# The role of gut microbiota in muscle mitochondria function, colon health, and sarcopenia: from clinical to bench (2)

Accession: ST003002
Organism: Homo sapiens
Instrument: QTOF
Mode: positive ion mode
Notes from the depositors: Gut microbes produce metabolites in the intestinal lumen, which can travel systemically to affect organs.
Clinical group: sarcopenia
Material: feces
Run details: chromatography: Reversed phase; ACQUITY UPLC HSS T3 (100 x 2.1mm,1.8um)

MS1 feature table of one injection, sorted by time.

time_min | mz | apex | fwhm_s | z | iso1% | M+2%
3.13 | 149.1 | 3.0e2 | 6 | - | - | -
3.14 | 365.2 | 1.1e3 | 2 | - | - | -
3.14 | 167.1 | 1.1e3 | 13 | - | - | -
3.14 | 271.1 | 4.3e2 | 16 | - | - | -
3.15 | 215.2 | 6.1e2 | 2 | - | - | -
3.15 | 249.1 | 4.9e2 | 21 | - | - | -
3.16 | 377.1 | 1.6e3 | 2 | - | - | -
3.16 | 269.1 | 5.1e2 | 4 | - | - | -
3.16 | 251.1 | 4.8e2 | 17 | - | - | -
3.16 | 137.0 | 3.3e2 | 4 | - | - | -
3.16 | 69.0 | 3.1e2 | 6 | - | - | -
3.16 | 313.2 | 3.0e2 | 5 | - | - | -
3.17 | 231.1 | 1.9e3 | 3 | - | - | -
3.17 | 207.1 | 1.0e3 | 11 | - | - | -
3.17 | 153.1 | 8.3e2 | 7 | - | - | -
3.17 | 399.1 | 6.4e2 | 2 | - | - | -
3.17 | 244.1 | 4.8e2 | 2 | - | - | -
3.17 | 302.2 | 4.7e2 | 7 | - | - | -
3.17 | 85.1 | 3.5e2 | 11 | - | - | -
3.17 | 354.1 | 3.4e2 | 3 | - | - | -
3.17 | 169.1 | 3.4e2 | 11 | - | - | -
3.17 | 130.2 | 3.3e2 | 9 | - | - | -
3.17 | 156.1 | 3.1e2 | 5 | - | - | -
3.18 | 158.1 | 1.5e3 | 4 | - | - | -
3.18 | 175.0 | 5.3e2 | 3 | - | - | -
3.18 | 107.1 | 4.7e2 | 10 | - | - | -
3.18 | 283.1 | 4.3e2 | 7 | - | - | -
3.18 | 260.0 | 3.4e2 | 8 | - | - | -
3.18 | 274.1 | 1.5e3 | 3 | - | - | -
3.18 | 455.2 | 1.2e3 | 2 | - | - | -
3.18 | 493.2 | 9.4e2 | 3 | - | - | -
3.18 | 406.1 | 6.3e2 | 3 | - | - | -
3.18 | 342.2 | 5.4e2 | 4 | - | - | -
3.18 | 253.1 | 5.3e2 | 6 | - | - | -
3.18 | 184.1 | 4.7e2 | 7 | - | - | -
3.18 | 290.0 | 3.1e2 | 4 | - | - | -
3.19 | 211.1 | 6.1e2 | 19 | - | - | -
3.19 | 215.1 | 5.8e2 | 7 | - | - | -
3.19 | 373.2 | 5.2e2 | 11 | - | - | -
3.19 | 266.2 | 4.8e2 | 2 | - | - | -
3.19 | 156.1 | 3.1e2 | 3 | - | - | -
3.19 | 655.3 | 3.0e2 | 5 | - | - | -
3.20 | 167.1 | 1.1e3 | 8 | - | - | -
3.20 | 94.0 | 4.0e2 | 12 | - | - | -
3.20 | 111.0 | 2.8e2 | 6 | - | - | -
3.21 | 243.1 | 8.9e2 | 3 | - | - | -
3.21 | 302.2 | 7.0e2 | 3 | - | - | -
3.21 | 231.2 | 4.3e2 | 3 | - | - | -
3.22 | 241.1 | 1.4e3 | 5 | 1 | 15 | -
3.22 | 340.3 | 1.2e3 | 3 | - | - | -
3.22 | 279.2 | 9.5e2 | 4 | - | - | -
3.22 | 308.2 | 5.8e2 | 3 | - | - | -
3.22 | 362.2 | 4.7e2 | 3 | - | - | -
3.22 | 512.3 | 4.2e2 | 4 | - | - | -
3.22 | 72.1 | 3.6e2 | 14 | - | - | -
3.22 | 307.1 | 3.5e2 | 8 | - | - | -
3.22 | 93.1 | 3.3e2 | 4 | - | - | -
3.22 | 179.1 | 2.8e2 | 4 | - | - | -
3.23 | 451.2 | 2.0e3 | 3 | - | - | -
3.23 | 611.2 | 4.7e2 | 4 | - | - | -
3.23 | 158.1 | 1.3e3 | 3 | - | - | -
3.23 | 89.1 | 4.0e2 | 3 | - | - | -
3.23 | 71.0 | 3.4e2 | 8 | - | - | -
3.24 | 269.2 | 9.8e2 | 2 | - | - | -
3.24 | 215.2 | 8.5e2 | 2 | - | - | -
3.24 | 733.4 | 7.1e2 | 3 | - | - | -
3.24 | 344.3 | 5.4e2 | 3 | - | - | -
3.24 | 237.1 | 5.1e2 | 4 | - | - | -
3.24 | 131.9 | 4.2e2 | 3 | - | - | -
3.24 | 360.2 | 3.4e2 | 4 | - | - | -
3.25 | 251.1 | 1.1e3 | 4 | - | - | -
3.26 | 91.0 | 2.8e2 | 5 | - | - | -
3.27 | 258.2 | 1.6e3 | 3 | - | - | -
3.27 | 209.1 | 1.1e3 | 13 | - | - | -
3.27 | 418.1 | 7.8e2 | 2 | - | - | -
3.27 | 165.1 | 7.8e2 | 12 | - | - | -
3.27 | 269.1 | 6.0e2 | 5 | - | - | -
3.27 | 359.2 | 5.6e2 | 4 | - | - | -
3.27 | 113.1 | 4.8e2 | 5 | - | - | -
3.27 | 141.1 | 4.4e2 | 17 | - | - | -
3.27 | 266.1 | 4.1e2 | 2 | - | - | -
3.27 | 81.1 | 4.0e2 | 3 | - | - | -
3.27 | 346.2 | 3.9e2 | 9 | - | - | -
3.27 | 281.1 | 3.4e2 | 7 | - | - | -
3.27 | 191.1 | 3.0e2 | 2 | - | - | -
3.28 | 261.1 | 6.4e2 | 2 | - | - | -
3.28 | 332.2 | 6.0e2 | 4 | - | - | -
3.28 | 175.0 | 5.6e2 | 51 | - | - | -
3.28 | 282.2 | 5.3e2 | 2 | - | - | -
3.28 | 69.0 | 2.9e2 | 3 | - | - | -
3.29 | 131.9 | 4.4e2 | 5 | - | - | -
3.31 | 302.2 | 9.2e2 | 3 | - | - | -
3.32 | 273.1 | 3.3e2 | 4 | - | - | -
3.33 | 560.3 | 7.5e2 | 2 | - | - | -
3.33 | 477.2 | 6.8e2 | 3 | - | - | -
3.33 | 565.3 | 5.3e2 | 2 | - | - | -
3.33 | 537.2 | 2.1e3 | 3 | 1 | 24 | -
3.33 | 499.3 | 1.2e3 | 3 | - | - | -
3.33 | 472.3 | 7.0e2 | 3 | - | - | -
3.34 | 316.2 | 6.5e2 | 4 | - | - | -
